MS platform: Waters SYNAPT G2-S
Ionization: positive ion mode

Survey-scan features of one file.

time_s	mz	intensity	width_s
460	423.200	7.3e2	20
460	339.251	7.2e2	20
460	345.201	5.9e2	36
460	385.179	4.7e2	40
460	359.240	3.2e2	25
460	305.210	3.2e2	79
460	174.091	2.7e2	25
463	293.171	8.0e2	31
463	381.222	2.2e2	44
468	194.118	8.1e2	63
468	293.174	5.9e2	43
468	271.152	2.1e2	36
471	191.179	3.3e2	12
471	237.185	2.8e2	28
471	295.187	2.3e2	16
471	273.098	1.9e2	31
476	149.059	1.6e3	35
476	258.279	1.1e3	16
476	102.955	4.4e2	56
476	321.206	3.2e2	28
476	138.056	2.0e2	36
479	337.235	1.9e3	16
479	293.210	7.0e2	64
479	112.967	3.6e2	68
479	325.233	2.0e2	41
484	259.166	1.4e3	20
484	351.214	1.4e3	15
484	283.188	6.8e2	12
484	100.511	3.9e2	69
484	288.921	3.1e2	48
484	178.123	2.7e2	33
484	133.101	2.6e2	31
484	175.149	2.3e2	20
484	221.163	2.2e2	39
484	209.154	2.0e2	36
484	496.339	1.9e2	28
487	375.213	2.0e3	20
487	115.964	1.7e3	137
487	255.210	1.1e3	28
487	268.300	3.3e2	28
487	281.173	3.2e2	48
487	101.958	2.0e2	52
487	110.072	1.9e2	33
491	249.183	1.6e3	28
491	273.109	9.8e2	12
491	466.298	3.6e2	44
491	273.093	2.9e2	41
491	295.228	1.9e2	33
496	271.188	1.2e3	20
496	402.358	9.3e2	13
496	436.344	7.5e2	28
496	299.219	6.7e2	20
496	325.199	6.2e2	28
496	174.090	3.6e2	48
496	230.139	2.8e2	56
496	261.183	2.5e2	20
496	271.117	2.2e2	16
496	162.101	1.5e2	44
499	329.207	1.0e3	24
499	321.202	8.3e2	24
499	304.299	6.8e2	20
499	126.960	4.2e2	117
499	235.206	3.0e2	104
499	302.079	2.5e2	33
499	166.097	2.4e2	41
499	133.975	2.0e2	64
504	117.960	5.9e2	125
504	165.991	3.5e2	87
504	116.973	2.7e2	56
504	280.098	2.4e2	49
504	301.161	2.2e2	36
504	240.232	1.8e2	44
507	263.198	1.8e3	28
507	124.965	1.0e3	105
507	287.199	5.6e2	41
507	305.154	2.4e2	41
507	141.072	1.8e2	43
512	282.280	1.5e3	20
512	133.064	1.3e3	125
512	144.102	4.9e2	81
512	315.190	3.8e2	16
512	242.846	2.2e2	36
512	339.176	1.8e2	52
512	108.069	1.8e2	36
515	105.034	1.0e3	20
515	351.194	5.1e2	16
515	383.309	4.0e2	28
519	605.385	7.1e2	15
519	649.414	5.4e2	20
519	201.075	4.6e2	31
519	395.237	4.1e2	23
519	107.061	2.7e2	56
524	279.192	1.4e3	36
524	361.237	6.6e2	16
527	508.384	6.1e2	16
527	295.167	3.5e2	35
532	349.235	5.6e2	28
532	152.022	3.6e2	68
532	295.225	2.1e2	16
535	360.245	6.1e2	40
535	319.224	5.8e2	72
535	164.930	2.7e2	81
535	289.176	2.4e2	33
540	291.229	1.6e3	20
540	329.193	7.1e2	16
540	156.043	6.2e2	148
540	321.239	6.1e2	40
540	311.125	4.8e2	45
540	343.223	4.8e2	33
540	132.056	3.6e2	64
540	307.149	1.8e2	41
544	347.198	9.2e2	23
544	207.098	4.6e2	73
544	302.079	3.8e2	25
544	282.276	3.3e2	36
544	300.884	3.0e2	45
544	258.821	2.8e2	48
547	242.847	7.3e2	60
547	100.076	3.1e2	43
547	166.085	2.9e2	105
547	105.034	2.4e2	16
552	376.317	1.7e3	41
552	399.213	1.4e3	16
552	228.232	1.2e3	28
552	305.245	1.2e3	28
552	315.228	1.1e3	16
552	307.224	9.3e2	28
552	536.164	5.7e2	23
552	345.238	5.2e2	43
552	357.240	4.5e2	20
552	114.092	4.2e2	72
552	531.382	3.3e2	28
552	134.070	3.2e2	79
552	541.119	3.1e2	36
552	310.834	3.1e2	56
552	200.237	2.6e2	41
552	152.071	2.4e2	100
555	171.149	1.6e3	148
555	199.181	1.1e3	115
555	136.048	5.0e2	107
555	517.367	5.0e2	23
555	557.093	5.0e2	21
555	273.093	4.7e2	150
555	293.170	4.4e2	41
555	678.479	4.4e2	25
555	372.063	3.9e2	28
555	317.207	3.7e2	81
555	377.265	3.4e2	25
555	575.411	3.2e2	44
555	221.075	3.1e2	76
555	425.218	2.6e2	32
555	339.157	2.5e2	92
555	457.271	2.4e2	28
555	664.517	2.3e2	32
555	303.229	2.2e2	28
555	234.982	2.0e2	36
555	191.104	1.9e2	36
560	187.126	1.1e3	112
560	473.344	1.0e3	16
560	282.221	9.2e2	84
560	239.089	7.3e2	96
560	320.864	6.8e2	52
560	247.167	5.2e2	79
560	290.075	4.7e2	52
560	261.146	4.4e2	76
560	250.179	4.3e2	64
560	361.146	3.9e2	48
560	374.304	3.9e2	25
560	622.469	3.2e2	33
560	346.788	3.2e2	23
560	291.155	2.9e2	40
560	368.870	2.4e2	69
560	299.145	2.2e2	28
560	300.806	1.9e2	40
560	152.107	1.9e2	20
563	114.067	1.0e3	64
563	315.178	8.3e2	139
563	105.954	8.3e2	136
563	233.078	8.1e2	254
563	220.112	7.3e2	136
563	128.954	7.0e2	71
563	138.055	6.6e2	63
563	189.115	5.4e2	64
563	501.374	5.4e2	12
563	429.259	5.3e2	20
563	350.254	4.7e2	41
563	226.160	4.4e2	72
563	275.990	4.3e2	64
563	125.108	4.1e2	107
563	355.244	3.9e2	40
563	313.161	3.6e2	72
563	185.889	3.5e2	95
563	149.082	3.5e2	72
563	235.132	3.5e2	92
563	175.098	3.3e2	36
563	367.141	2.3e2	59
563	156.081	1.8e2	28
568	301.075	1.5e3	68
568	144.982	1.3e3	79
568	360.242	1.2e3	28
